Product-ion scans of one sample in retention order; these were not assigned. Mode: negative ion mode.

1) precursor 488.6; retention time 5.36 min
(250.9 100) / (330.7 59)

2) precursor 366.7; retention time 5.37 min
(126.9 35) / (158.8 100)

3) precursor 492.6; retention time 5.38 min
(160.8 57) / (250.9 100) / (252.8 31) / (252.9 54)

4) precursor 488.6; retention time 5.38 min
(250.9 88) / (250.9 100) / (328.7 93)

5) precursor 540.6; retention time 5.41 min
(126.9 100) / (228.8 94)

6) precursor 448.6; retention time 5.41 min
(126.9 65) / (157.8 6) / (158.8 41) / (160.8 100) / (170.8 8) / (172.8 19) / (286.8 8) / (290.8 6) / (370.7 15) / (372.7 9) / (448.6 6)

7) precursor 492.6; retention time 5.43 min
(180.8 37) / (240.8 60) / (242.8 63) / (250.8 42) / (250.9 100) / (252.9 41) / (252.9 32) / (253.9 53) / (330.7 57) / (332.7 71) / (332.8 31) / (332.8 52) / (334.8 47) / (388.7 29) / (492.6 43)

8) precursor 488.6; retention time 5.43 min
(158.8 77) / (172.8 100) / (310.9 56)

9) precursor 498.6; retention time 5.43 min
(126.9 100)

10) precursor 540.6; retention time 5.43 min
(112.0 87) / (126.9 100)

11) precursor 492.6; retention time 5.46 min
(136.9 52) / (159.8 60) / (160.8 44) / (198.9 42) / (248.8 52) / (250.8 38) / (252.8 54) / (252.9 76) / (285.2 38) / (286.9 68) / (328.7 42) / (330.7 100) / (332.7 80) / (332.8 94) / (334.8 70) / (412.7 72) / (414.0 56) / (492.6 40)

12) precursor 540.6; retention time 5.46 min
(126.9 100) / (460.7 88)

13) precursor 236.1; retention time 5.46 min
(192.1 100)

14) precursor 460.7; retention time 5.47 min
(126.9 79) / (364.7 83) / (366.7 100)

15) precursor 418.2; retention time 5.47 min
(163.1 47) / (418.2 100)

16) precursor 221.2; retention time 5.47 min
(221.2 100)

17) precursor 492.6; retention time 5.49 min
(159.8 55) / (160.8 31) / (161.8 29) / (162.8 47) / (165.9 31) / (230.1 25) / (240.8 33) / (248.8 28) / (252.8 34) / (315.0 28) / (330.7 100) / (330.8 61) / (332.8 75) / (333.7 31) / (334.8 32) / (390.8 29) / (418.9 26) / (492.6 66)

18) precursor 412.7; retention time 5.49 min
(221.2 100) / (267.2 86)

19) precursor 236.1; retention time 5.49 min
(219.1 100)

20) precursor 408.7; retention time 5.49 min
(126.9 100)

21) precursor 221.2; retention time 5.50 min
(156.9 100) / (221.2 78)

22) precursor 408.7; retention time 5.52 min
(324.9 100)

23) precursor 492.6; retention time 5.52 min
(157.8 59) / (159.8 53) / (159.9 25) / (160.8 37) / (204.9 23) / (222.9 25) / (250.8 24) / (252.8 54) / (286.8 27) / (328.7 48) / (330.7 100) / (332.7 23) / (332.8 70) / (334.8 40) / (372.7 23) / (410.7 28) / (492.6 25) / (492.6 35)

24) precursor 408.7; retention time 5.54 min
(126.9 100)

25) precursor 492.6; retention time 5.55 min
(160.8 36) / (161.8 43) / (184.8 96) / (190.9 47) / (238.8 32) / (240.8 57) / (242.8 55) / (248.0 38) / (250.8 43) / (252.9 51) / (328.7 28) / (330.7 45) / (330.7 100) / (332.7 81) / (332.8 55) / (334.8 85) / (406.4 94) / (412.7 89)

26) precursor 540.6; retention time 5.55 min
(126.9 100) / (180.8 55)

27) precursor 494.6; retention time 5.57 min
(126.9 41) / (240.8 39) / (242.8 38) / (250.8 100) / (252.8 79) / (252.8 21) / (282.7 24) / (330.7 42) / (332.7 49) / (332.8 45) / (412.7 25)

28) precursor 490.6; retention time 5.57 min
(144.0 25) / (240.8 40) / (248.8 56) / (250.8 100) / (252.8 28) / (332.8 56)

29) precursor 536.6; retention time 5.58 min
(254.8 100)

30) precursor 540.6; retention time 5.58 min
(126.9 100)

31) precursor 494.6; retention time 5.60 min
(126.9 15) / (240.8 28) / (242.8 10) / (250.8 60) / (252.8 100) / (254.8 17) / (332.7 11) / (334.7 10) / (452.5 11)

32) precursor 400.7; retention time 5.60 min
(126.9 100)

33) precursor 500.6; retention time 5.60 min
(126.9 100) / (267.0 60) / (306.9 83)

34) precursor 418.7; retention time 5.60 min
(126.9 100)

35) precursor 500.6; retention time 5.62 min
(126.9 100) / (266.9 68)

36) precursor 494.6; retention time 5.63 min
(126.9 8) / (184.8 7) / (228.9 6) / (238.8 10) / (240.8 58) / (242.7 9) / (242.8 29) / (250.8 60) / (252.8 100) / (254.8 24)

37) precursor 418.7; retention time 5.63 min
(126.9 100)

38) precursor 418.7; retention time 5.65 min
(126.9 100)

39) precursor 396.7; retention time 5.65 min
(288.9 100)

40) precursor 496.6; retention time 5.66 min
(126.9 21) / (242.8 59) / (243.8 26) / (252.8 100) / (254.7 92) / (334.8 31) / (496.6 20)

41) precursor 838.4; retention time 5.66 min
(126.9 100) / (376.7 45) / (418.7 80) / (420.7 48) / (498.6 73) / (500.6 88)

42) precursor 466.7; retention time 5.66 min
(126.9 100)

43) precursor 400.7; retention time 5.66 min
(294.9 100) / (400.9 87)

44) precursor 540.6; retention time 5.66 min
(126.9 100) / (540.6 23)

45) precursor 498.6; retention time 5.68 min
(126.9 74) / (242.8 100) / (254.8 80)

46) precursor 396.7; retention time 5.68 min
(275.2 83) / (312.9 100)

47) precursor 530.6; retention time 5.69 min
(113.0 6) / (126.9 17) / (214.8 6) / (248.8 19) / (250.8 100) / (252.8 64) / (254.8 9) / (370.7 10)

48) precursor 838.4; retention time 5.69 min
(126.9 100) / (418.7 90) / (420.7 29) / (496.6 33) / (498.6 36) / (500.6 42)

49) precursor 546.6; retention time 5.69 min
(126.9 100) / (230.8 4) / (322.8 5)

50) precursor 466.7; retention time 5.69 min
(126.9 100)

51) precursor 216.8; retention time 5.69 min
(172.8 100)

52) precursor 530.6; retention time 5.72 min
(126.9 21) / (248.8 15) / (250.8 100) / (251.8 3) / (252.8 76) / (254.7 8) / (330.7 3) / (368.7 4) / (370.7 8) / (372.7 10) / (447.1 3)

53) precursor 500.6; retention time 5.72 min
(126.9 100)

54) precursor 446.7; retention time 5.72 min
(126.9 100) / (158.8 11) / (160.8 2) / (286.8 2) / (370.7 3)

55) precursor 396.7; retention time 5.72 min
(126.9 100) / (299.8 100)

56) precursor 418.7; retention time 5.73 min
(126.9 100) / (359.1 45)

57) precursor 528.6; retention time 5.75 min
(126.9 100) / (248.8 72) / (250.8 93) / (252.8 37) / (368.7 7) / (370.7 15) / (372.7 9)

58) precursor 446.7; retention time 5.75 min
(126.9 100) / (158.8 6) / (160.8 4)

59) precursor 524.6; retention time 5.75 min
(126.9 100) / (284.9 14) / (285.8 16) / (363.7 15) / (364.7 34) / (366.7 16)

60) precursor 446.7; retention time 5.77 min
(126.9 100) / (158.8 2) / (160.8 2)

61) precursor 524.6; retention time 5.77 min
(126.9 100) / (283.8 13) / (285.8 13) / (363.7 14)

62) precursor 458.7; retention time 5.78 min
(294.9 100)

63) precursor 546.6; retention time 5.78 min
(126.9 100)

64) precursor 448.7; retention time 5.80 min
(126.9 100) / (158.8 3) / (160.8 3)

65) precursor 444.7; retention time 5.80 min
(126.9 100)

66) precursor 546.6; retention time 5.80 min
(126.9 100) / (323.9 2)

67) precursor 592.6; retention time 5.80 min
(126.6 2) / (126.9 100) / (272.9 2) / (308.8 2)

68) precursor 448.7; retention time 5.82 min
(126.9 100)

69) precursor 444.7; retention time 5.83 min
(126.9 100)

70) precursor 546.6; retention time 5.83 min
(126.9 100)

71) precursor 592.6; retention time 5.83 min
(126.9 100) / (270.9 3) / (320.8 2)

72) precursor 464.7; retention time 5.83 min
(126.9 100) / (172.8 12)

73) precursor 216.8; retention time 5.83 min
(172.8 100)

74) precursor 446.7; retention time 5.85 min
(126.9 100)

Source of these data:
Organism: Asparagopsis taxiformis
Acquired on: Bruker timsTOF
Material: gametophyte thalli
Time: Winter
Sampling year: 2023
This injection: site: Bat galim; sample source: sample; temp: 17
Data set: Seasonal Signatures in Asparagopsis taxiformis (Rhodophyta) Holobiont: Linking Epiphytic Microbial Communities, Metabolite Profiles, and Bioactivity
